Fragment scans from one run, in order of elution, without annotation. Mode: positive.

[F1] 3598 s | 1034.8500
strong (>30%): 370.422 371.432 372.443

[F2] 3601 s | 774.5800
strong (>30%): 633.681
medium (5-30%): 184.054 631.664 632.706

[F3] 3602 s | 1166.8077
strong (>30%): 672.326 680.833 772.888 797.739 1005.107 1149.162
medium (5-30%): 295.069 476.715 548.519 560.715 562.423 586.787 603.879 608.834 662.739 679.787 702.639 728.650 796.943 799.055 828.564 866.906 870.831 1002.966 1055.089 1090.731 1108.508
weak (<5%): 876.099

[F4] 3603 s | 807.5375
strong (>30%): 184.009 666.734
medium (5-30%): 185.083 246.063 665.652 747.977 748.781 764.675 789.874
weak (<5%): 186.093 667.339 749.922

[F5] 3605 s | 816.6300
strong (>30%): 184.089 631.696
medium (5-30%): 185.082 186.074

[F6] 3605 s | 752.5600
strong (>30%): 390.329 392.329 734.618
medium (5-30%): 361.301 363.288 364.272

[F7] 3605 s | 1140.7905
strong (>30%): 526.491 636.719 654.781 765.568 802.804 816.332 816.952 857.066 978.113 978.960 1082.316 1099.825 1105.146 1122.323 1123.207
medium (5-30%): 247.054 306.254 387.356 426.397 433.205 539.618 547.705 580.638 656.102 799.051 871.699 1028.086 1060.320 1079.404 1114.000

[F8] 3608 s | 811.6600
strong (>30%): 184.021 752.637
medium (5-30%): 628.633 670.712 751.727 793.832

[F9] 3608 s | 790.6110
strong (>30%): 184.073 185.076
medium (5-30%): 186.077

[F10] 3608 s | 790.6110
strong (>30%): 606.681
medium (5-30%): 184.066 185.130 605.720

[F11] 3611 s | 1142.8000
strong (>30%): 264.198 638.675 656.833 1017.251 1125.063
medium (5-30%): 312.351 316.223 354.438 390.403 514.401 537.349 540.323 548.881 556.356 626.596 630.697 644.889 654.669 702.852 734.739 772.505 773.798 806.799 808.547 818.975 897.880 899.866 948.857 981.018 1013.942 1061.306 1062.107 1083.981 1084.945 1113.314 1125.793

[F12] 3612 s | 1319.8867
strong (>30%): 366.144 955.005 1027.228 1117.097
medium (5-30%): 577.767 630.909 661.356 710.745 1029.226 1036.786 1103.222 1114.007 1126.091 1208.143 1262.295 1275.414 1302.150 1302.821

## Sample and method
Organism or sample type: Homo sapiens
Mass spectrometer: LTQ Orbitrap Velos
Preparation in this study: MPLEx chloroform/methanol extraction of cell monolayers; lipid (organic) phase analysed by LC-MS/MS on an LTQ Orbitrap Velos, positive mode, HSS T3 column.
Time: 0 h
Material: primary human airway epithelial cells
Method: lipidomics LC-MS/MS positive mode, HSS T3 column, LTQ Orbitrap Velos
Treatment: mock infection
Title: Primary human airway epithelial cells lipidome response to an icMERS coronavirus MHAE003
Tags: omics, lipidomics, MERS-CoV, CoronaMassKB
